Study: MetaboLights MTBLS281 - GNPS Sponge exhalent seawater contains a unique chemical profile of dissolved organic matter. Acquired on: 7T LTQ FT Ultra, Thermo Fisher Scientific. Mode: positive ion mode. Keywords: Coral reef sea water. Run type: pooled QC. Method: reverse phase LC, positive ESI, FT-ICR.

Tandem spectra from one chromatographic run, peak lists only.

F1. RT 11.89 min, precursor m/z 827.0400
{"msms": [[827.0308,2496],[817.8289,432],[809.1055,10000],[808.2348,6250],[799.4160,613],[796.3355,525],[795.3842,868],[791.2636,2610],[790.2261,1741],[786.4489,336],[783.8111,759],[783.1035,2688],[782.1884,2068],[781.1882,565],[773.1808,735],[749.2943,413],[747.4518,383],[737.4041,466],[724.0499,477],[710.3369,574],[709.2214,338],[671.0565,481],[654.4299,496],[583.6762,392],[449.0396,348],[413.1293,371],[402.4590,544],[320.2635,546]]}

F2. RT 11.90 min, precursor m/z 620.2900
{"msms": [[607.9622,344],[604.2712,448],[603.1727,4021],[602.1793,10000],[601.4281,717],[597.9728,545],[589.3238,349],[588.8093,421],[588.1724,462],[585.1240,1711],[584.2294,1053],[580.4994,312],[577.2584,399],[576.1868,2172],[574.1540,1008],[567.0554,609],[566.2161,873],[560.3787,319],[558.2634,1047],[556.9814,344],[556.0040,358],[540.0143,531],[525.3721,353],[493.1552,300],[362.9287,328]]}

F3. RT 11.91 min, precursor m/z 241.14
{"msms": [[224.0645,1437],[223.0329,10000],[213.9862,324],[213.1702,1461],[208.9407,900],[205.2599,744],[199.0700,466],[197.0935,605],[195.0802,686],[183.1724,539],[181.1170,1465],[167.0550,343]]}

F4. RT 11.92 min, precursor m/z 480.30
{"msms": [[463.0290,3188],[462.1920,7261],[461.2603,693],[445.0318,1095],[444.2876,1417],[437.3309,3333],[436.3788,10000],[435.0868,532],[434.0363,983],[421.2394,341],[419.9365,327],[419.2498,511],[418.2744,714],[417.1190,327],[400.4644,342],[394.2765,544]]}

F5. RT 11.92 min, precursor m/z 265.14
{"msms": [[248.0299,623],[247.0899,10000],[237.0399,925],[233.1654,455],[229.1610,810],[222.9867,474],[221.1066,656],[219.0551,1290],[209.1404,611],[207.0323,776],[205.0335,866],[203.0823,415],[201.0609,539],[177.0147,421]]}

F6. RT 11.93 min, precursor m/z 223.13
{"msms": [[205.9584,530],[204.9875,10000],[204.2034,723],[195.0182,494],[187.0858,495],[181.0717,1610],[179.0801,910],[177.0172,1589],[167.0660,436],[165.0486,1037],[163.0853,1294],[159.1428,572],[149.0096,612],[139.0602,456],[135.0886,355],[120.9476,414]]}

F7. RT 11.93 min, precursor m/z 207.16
{"msms": [[192.1378,601],[190.1136,499],[189.0364,10000],[179.0994,1477],[171.1333,407],[164.9075,1526],[163.8041,313],[163.0142,374],[161.0232,1703],[151.0084,3540],[149.1513,475],[147.0656,927],[144.9965,671],[132.8804,1754],[130.8821,315],[125.0606,884],[122.9909,539],[89.0471,883]]}

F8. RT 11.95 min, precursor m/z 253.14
{"msms": [[236.0483,707],[234.9982,10000],[234.1201,709],[225.0583,1484],[222.9373,721],[220.9439,430],[217.0886,1230],[211.1758,361],[209.0102,330],[208.0842,592],[207.0438,2330],[197.1621,794],[194.9854,310],[193.1401,846],[192.0386,374],[189.0607,661],[182.0101,396],[179.1371,609],[175.1480,368],[169.1004,359],[153.0719,321],[125.0945,331]]}

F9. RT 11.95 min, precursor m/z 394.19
{"msms": [[394.1902,848],[377.0323,2151],[376.1822,10000],[366.1395,379],[358.9960,399],[358.1796,1312],[350.1147,1018],[349.1848,574],[348.3991,834],[332.2013,511],[330.2049,322],[312.2700,305]]}

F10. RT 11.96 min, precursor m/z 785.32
{"msms": [[775.6264,1086],[768.4501,596],[767.9005,972],[767.0977,10000],[766.2378,412],[758.9289,348],[757.9024,323],[753.3078,301],[749.5046,341],[748.8834,1182],[741.2762,2527],[731.2194,901],[729.8630,357],[725.6082,320],[723.4172,333],[720.9781,736],[713.4472,508],[705.0391,679],[699.4521,405],[695.3651,356],[687.4744,322],[668.9727,369],[617.2464,391],[433.3826,372]]}

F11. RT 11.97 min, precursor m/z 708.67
{"msms": [[700.0924,355],[699.4995,609],[697.3291,482],[692.5642,505],[691.1776,4736],[690.2355,10000],[677.6614,310],[673.1470,740],[672.2535,2600],[665.8294,320],[665.0679,1364],[664.1821,1505],[663.0433,397],[655.1550,352],[650.5650,325],[646.7533,542],[646.2257,1099],[645.1380,511],[628.4883,360],[582.2565,422],[581.2864,302],[576.4099,344],[563.2822,457],[556.1119,353],[290.2696,377]]}

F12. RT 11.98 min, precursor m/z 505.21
{"msms": [[488.1333,2202],[487.1994,10000],[486.2844,1396],[474.1768,321],[473.1155,399],[470.0859,693],[469.0732,2379],[468.1030,350],[462.2971,399],[461.2690,1041],[460.2840,831],[459.4508,327],[458.8585,301],[451.4272,348],[446.0941,361],[445.2037,317],[444.2830,383],[443.2451,437],[441.1180,430],[431.1021,375],[393.0964,306],[347.0702,305],[247.2117,411]]}

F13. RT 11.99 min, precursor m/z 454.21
{"msms": [[437.0918,3972],[436.1014,7686],[435.2579,1925],[426.0708,381],[422.3228,652],[419.0359,1722],[418.1591,1449],[411.1949,744],[410.3392,1400],[409.1400,1166],[408.1623,470],[394.1054,340],[393.1688,350],[392.1237,707],[391.1496,459],[374.2361,302],[373.0066,382],[365.1786,306],[364.3417,322],[327.1868,544],[326.1422,10000],[308.2071,1815],[266.1178,1414]]}

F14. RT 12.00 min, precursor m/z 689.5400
{"msms": [[680.1024,535],[672.2635,4033],[671.1316,10000],[660.3372,422],[659.2230,485],[658.4199,470],[654.1746,712],[653.1476,1544],[646.1674,418],[645.2559,1783],[643.1933,609],[640.9643,538],[629.3241,352],[628.4020,432],[627.2764,812],[609.2925,514],[607.0986,322],[604.9376,320],[600.6542,439],[599.1824,347],[594.3528,390],[562.4557,434],[561.3101,604],[544.3527,364],[513.8884,318],[511.2502,333],[446.3705,303]]}

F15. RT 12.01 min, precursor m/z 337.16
{"msms": [[320.1646,930],[319.0742,10000],[309.1687,699],[305.0526,561],[301.0972,1367],[292.9521,522],[292.0449,374],[291.0635,1782],[277.1926,392],[273.0912,334]]}

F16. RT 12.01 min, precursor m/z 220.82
{"msms": [[204.1453,748],[203.0493,10000],[202.0571,4775],[193.1291,1831],[192.1556,737],[189.0366,393],[185.0366,334],[179.0369,1296],[178.1222,1229],[177.0331,1315],[176.0548,686],[175.0761,1926],[174.0835,583],[164.0023,371],[162.1427,471],[161.0281,1082],[146.9869,522],[137.0711,347],[135.0942,586]]}

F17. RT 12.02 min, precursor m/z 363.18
{"msms": [[346.1180,2122],[345.1554,10000],[344.2704,2297],[335.1674,434],[328.1365,314],[327.1395,1672],[320.0521,476],[319.0082,970],[318.1939,532],[317.0015,1508],[309.0653,323],[303.1234,952],[301.1958,368],[299.0497,684],[285.2629,417],[260.1307,368],[140.1707,778]]}

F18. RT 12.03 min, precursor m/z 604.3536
{"msms": [[587.1200,10000],[586.1517,2969],[569.1967,455],[568.2012,825],[560.8696,323],[560.1252,455],[437.1262,385],[393.1440,1025],[349.2699,560],[283.0770,452],[239.0103,301]]}

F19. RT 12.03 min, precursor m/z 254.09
{"msms": [[237.0348,1349],[236.0876,10000],[235.0564,1034],[218.1365,414],[179.9615,1964],[162.0760,656],[158.0111,1719],[114.9231,762]]}

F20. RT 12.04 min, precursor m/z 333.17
{"msms": [[316.0399,602],[315.0484,10000],[314.3287,547],[305.1307,457],[300.9850,330],[297.1427,1002],[289.1498,680],[287.1270,1895],[273.0909,980],[269.0775,510],[245.1396,322]]}

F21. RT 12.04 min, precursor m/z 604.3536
{"msms": [[595.9139,662],[588.1183,10000],[587.1584,9873],[586.2005,406],[570.3126,859],[569.1393,1654],[562.2854,626],[561.1679,1151],[559.4304,393],[558.9298,745],[557.6743,327],[551.0585,338],[544.2614,650],[525.1428,317],[487.1682,308],[440.7992,439],[394.1653,958],[393.2378,679],[349.3113,323],[283.1815,613]]}

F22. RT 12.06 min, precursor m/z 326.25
{"msms": [[309.0307,10000],[308.0400,9980],[299.1613,393],[298.0648,615],[290.9682,2460],[290.1629,1180],[282.0593,1084],[281.0711,1587],[280.1208,1720],[270.0476,1121],[269.0685,647],[266.2097,646],[263.2241,594],[262.1541,538],[255.2622,328],[248.2937,307],[246.0927,378],[238.2905,328]]}

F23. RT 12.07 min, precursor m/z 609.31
{"msms": [[599.7904,341],[592.0680,1665],[591.1537,10000],[590.3794,1152],[585.8041,319],[577.2756,522],[574.1121,790],[573.1902,2009],[572.6678,321],[565.1749,1255],[564.3172,637],[547.2084,548],[546.2004,493],[521.3889,1338],[433.2139,2021],[390.3485,511],[389.2488,1569],[354.1653,321],[287.1404,514]]}

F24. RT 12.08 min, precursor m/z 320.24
{"msms": [[303.0593,2620],[302.0994,10000],[291.9948,954],[288.1175,709],[284.2397,1163],[278.2539,3315],[277.1126,419],[276.0820,1425],[275.0273,666],[274.1693,1804],[260.1398,4998],[258.2073,623],[257.0569,396],[255.1552,372],[233.1431,497],[218.0798,1302],[216.1353,5396],[174.0324,730],[158.0205,517],[156.0835,1873]]}

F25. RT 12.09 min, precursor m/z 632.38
{"msms": [[623.2565,776],[622.6313,1000],[615.1646,2827],[614.2377,10000],[613.5240,345],[605.2876,376],[601.7792,331],[600.4037,698],[597.0921,1722],[596.0857,1940],[590.0668,323],[589.0279,484],[588.3302,1503],[587.0106,2183],[579.1754,409],[570.3426,921],[568.9762,490],[559.2475,357],[550.2876,477],[544.1738,314],[448.7420,326],[437.3506,340],[393.1460,1399],[378.2635,355],[349.2211,809],[305.1675,503],[261.1039,385],[239.1983,667]]}

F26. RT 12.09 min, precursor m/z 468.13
{"msms": [[458.8360,4531],[458.0555,407],[451.0714,2742],[450.1448,6636],[449.1748,4436],[433.1022,868],[432.2910,914],[431.1223,376],[424.1088,868],[423.1407,676],[422.3064,829],[420.9924,519],[414.9975,451],[408.3053,565],[406.2532,388],[405.1144,609],[340.2303,10000],[322.1956,1213],[280.1028,1700]]}

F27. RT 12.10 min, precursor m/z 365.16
{"msms": [[348.0425,1245],[347.1744,10000],[346.1751,1921],[337.0013,494],[333.1382,374],[329.0572,1775],[321.1342,625],[320.2193,933],[319.0009,1637],[318.1169,449],[311.1696,474],[305.2099,634],[303.1744,374],[300.9880,848],[283.2545,387]]}

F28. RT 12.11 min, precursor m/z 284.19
{"msms": [[267.0034,1006],[266.0186,3464],[238.0220,1146],[224.1450,10000],[221.9933,372]]}

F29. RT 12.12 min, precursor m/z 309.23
{"msms": [[292.0418,978],[291.0891,10000],[290.1188,428],[281.2333,526],[273.1604,1210],[265.1175,402],[264.1028,482],[263.0432,1411],[251.1369,377],[249.0267,693],[247.0924,358],[245.1450,721],[233.1230,721],[193.1465,572],[181.0239,340],[174.9457,1537],[116.9402,1465]]}

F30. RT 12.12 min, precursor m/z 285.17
{"msms": [[268.0112,1080],[267.0227,10000],[257.1587,918],[253.1763,388],[248.9901,946],[243.1917,411],[241.1364,997],[239.1405,1600],[231.0062,369],[225.1733,3262],[224.1915,3604],[220.9347,318],[206.9781,666],[197.1503,393],[195.1621,346],[168.9941,364],[161.1214,1013]]}

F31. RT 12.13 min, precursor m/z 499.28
{"msms": [[490.2087,428],[482.0673,2708],[481.1306,10000],[466.9988,389],[464.0731,724],[463.3166,553],[456.2698,957],[455.2541,4717],[454.1705,544],[453.1218,1053],[445.3064,391],[437.2629,658],[435.9708,317],[435.1956,543],[419.2091,402],[410.3097,602],[409.1886,1262],[264.1177,319],[152.0664,348]]}

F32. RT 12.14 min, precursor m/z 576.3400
{"msms": [[567.8145,635],[567.0859,1204],[560.2324,497],[559.1537,4719],[558.3174,10000],[557.5427,1925],[549.3087,414],[544.1904,848],[541.0369,2615],[540.1766,1838],[533.2279,485],[532.2319,789],[531.1741,529],[530.3775,934],[526.2304,359],[523.2150,533],[522.2877,516],[521.3654,421],[514.4227,649],[513.1189,371],[512.2247,491],[498.2993,407],[496.0016,807],[411.0661,453],[406.2627,535],[353.7073,394],[321.3192,356],[215.0947,1515]]}

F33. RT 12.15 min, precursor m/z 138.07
{"msms": [[120.9560,3572],[120.0089,7937],[116.9711,385],[109.9311,2479],[95.9615,10000],[93.9959,1106],[68.9225,1923]]}

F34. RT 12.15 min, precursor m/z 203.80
{"msms": [[189.1312,780],[186.9738,2203],[186.0114,10000],[185.0517,8003],[176.1214,3667],[175.0843,5464],[172.1195,679],[171.0658,428],[167.9640,1595],[163.2039,773],[162.1673,2474],[161.0051,5054],[160.0564,2214],[159.0236,3525],[158.1024,860],[157.1520,2352],[148.1240,413],[145.0796,945],[143.1730,581],[137.8740,600],[135.9414,422],[131.0955,833],[126.0318,1987],[119.0071,891],[106.1321,412],[104.9020,714],[89.0093,406]]}

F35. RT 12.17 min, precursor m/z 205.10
{"msms": [[189.9597,449],[187.9311,812],[186.9762,10000],[177.1835,4435],[163.0406,3801],[162.0149,404],[161.0329,1555],[160.0101,403],[159.0256,2609],[148.9953,704],[147.0433,850],[145.0324,1037],[125.0760,346],[121.0647,730],[109.0661,770],[107.1110,1267],[94.8788,2155]]}

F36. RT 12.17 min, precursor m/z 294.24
{"msms": [[277.0887,1582],[276.1238,10000],[266.2009,594],[258.1526,682],[252.0128,1725],[251.1219,331],[249.1364,863],[248.1882,2869],[238.0386,336],[234.1655,551],[222.0247,404],[216.0596,308],[207.1690,350],[189.1030,354],[182.1094,319],[175.1069,420],[161.1740,953],[121.1037,366],[106.9371,378]]}

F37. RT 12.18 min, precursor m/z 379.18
{"msms": [[370.2326,314],[362.0229,764],[361.0555,10000],[360.3469,1392],[351.2109,482],[347.1333,432],[343.0970,1219],[335.2097,705],[334.0797,411],[333.0952,1534],[325.2169,432],[319.0574,367],[317.1818,406],[315.0581,710],[301.1792,380],[291.1904,327],[277.0863,410]]}

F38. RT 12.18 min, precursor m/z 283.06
{"msms": [[266.0770,703],[265.0903,10000],[264.1574,1227],[255.0832,1094],[250.8780,314],[247.0656,865],[241.1166,490],[238.9817,868],[238.0957,534],[237.0611,4785],[236.0591,407],[225.1148,540],[223.1332,567],[220.9977,673],[211.0979,502],[207.0526,1071],[205.0836,428],[134.0649,413]]}

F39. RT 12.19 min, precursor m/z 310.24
{"msms": [[293.0485,1161],[292.0922,3269],[265.9949,315],[264.1409,354],[220.0811,389],[177.2187,312],[134.0534,10000],[116.0857,578],[98.0741,683]]}

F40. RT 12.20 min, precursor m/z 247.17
{"msms": [[230.1727,497],[229.0404,3005],[219.2057,764],[203.1987,317],[201.0878,739],[187.1098,10000],[186.1041,4331]]}

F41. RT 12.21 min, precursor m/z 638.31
{"msms": [[629.7053,567],[628.7090,496],[621.1132,4536],[620.1578,10000],[619.2791,451],[616.2517,512],[606.2191,418],[603.2274,1537],[602.1516,1998],[595.2499,798],[594.3253,1816],[593.0496,304],[592.2127,1118],[585.2780,570],[584.7548,493],[578.5538,427],[576.1971,469],[575.2336,667],[574.2151,372],[566.1880,334],[562.1288,345],[558.4059,673],[532.1694,315],[520.6044,312],[510.3382,386],[492.0685,454],[431.3126,374],[253.1040,362]]}

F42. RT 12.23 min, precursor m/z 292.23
{"msms": [[274.9563,1744],[274.0684,10000],[265.1447,360],[264.1927,649],[256.2346,427],[250.0050,3208],[249.1652,421],[248.0899,562],[247.0078,355],[246.0807,1700],[232.1976,506],[231.1857,400],[205.0766,341],[204.0415,331]]}

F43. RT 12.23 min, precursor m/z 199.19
{"msms": [[181.9884,575],[181.0116,10000],[171.0285,2620],[166.9513,757],[163.1697,1611],[157.9299,1404],[157.1284,585],[155.0916,548],[153.0088,1383],[142.9317,516],[141.0417,414],[139.1030,411],[137.1586,359],[129.0235,691],[126.0838,527],[124.9324,343],[122.8353,367],[120.8921,944],[110.8753,572],[109.0112,381],[108.0022,482],[106.9444,444],[98.8576,418],[97.9470,755],[97.0272,820],[83.8911,830],[81.9150,360],[69.0389,570]]}

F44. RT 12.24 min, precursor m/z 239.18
{"msms": [[222.0371,445],[221.0438,5854],[211.0069,390],[193.0289,780],[181.0496,324],[179.0178,572],[125.9812,10000],[97.9465,521]]}

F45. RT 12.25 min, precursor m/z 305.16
{"msms": [[305.1557,800],[288.1343,670],[287.0857,8408],[286.1736,1274],[277.0217,322],[273.1411,352],[269.1957,592],[263.0844,476],[261.0555,3110],[259.0817,961],[247.0880,385],[245.0457,363],[243.1016,352],[231.2167,301],[217.0688,10000],[199.1063,796],[172.9790,6743],[154.9331,8296]]}

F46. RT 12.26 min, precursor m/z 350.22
{"msms": [[333.0665,4495],[332.0988,10000],[322.0912,477],[320.2408,354],[319.0789,389],[315.1770,584],[314.1448,709],[308.2873,399],[306.9567,328],[306.1823,1007],[305.1411,7124],[304.0779,1553],[290.0418,602],[286.2137,564],[276.2455,331],[222.1955,428]]}

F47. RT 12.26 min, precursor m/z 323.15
{"msms": [[306.1774,10000],[305.0756,8481],[291.0565,364],[287.0797,1167],[279.1055,498],[277.0667,1318],[263.3150,496],[261.1399,350],[259.1277,714]]}

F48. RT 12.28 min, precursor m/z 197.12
{"msms": [[178.9575,3806],[169.0318,636],[161.0668,668],[155.0435,10000],[153.0886,572],[151.0776,420],[139.0163,984],[136.9917,393],[127.1064,607],[124.9997,773],[110.9330,1692],[108.9627,880],[107.0119,508],[82.9310,669]]}

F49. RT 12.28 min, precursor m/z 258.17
{"msms": [[245.7642,423],[242.1722,501],[241.0085,7192],[240.1171,10000],[239.1114,444],[237.2884,959],[231.2526,660],[230.0238,1454],[226.0753,616],[223.0646,652],[222.2035,554],[216.0550,815],[215.0265,352],[213.9742,1326],[213.0452,805],[212.0328,1407],[202.1457,742],[201.1655,439],[199.0522,536],[198.0496,1143],[187.0418,477],[183.0066,580],[158.0954,908],[146.9865,1149],[122.9818,1403],[120.9844,325],[75.9017,2052]]}

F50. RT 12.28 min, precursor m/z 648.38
{"msms": [[639.3593,348],[631.1757,10000],[630.2486,6299],[629.3447,427],[615.8723,348],[612.9861,1056],[612.0968,1063],[605.1388,342],[604.2360,900],[586.0974,618],[550.4959,307],[437.1480,978],[393.0750,880],[349.1132,657],[327.1266,474],[283.0352,328]]}

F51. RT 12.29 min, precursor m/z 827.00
{"msms": [[817.5920,1324],[809.1647,10000],[808.1230,8584],[795.0594,468],[794.2130,569],[791.2711,587],[790.4045,690],[783.0492,898],[782.4863,1506],[776.2411,656],[773.0704,912],[766.9520,565],[766.1487,650],[765.1956,1591],[764.2515,1604],[763.2029,703],[753.3565,789],[748.3080,457],[747.4811,467],[741.2623,723],[738.3463,500],[727.2424,688],[720.1740,698],[697.2891,607],[611.2169,688],[579.9988,514],[443.3841,548],[440.8941,705]]}
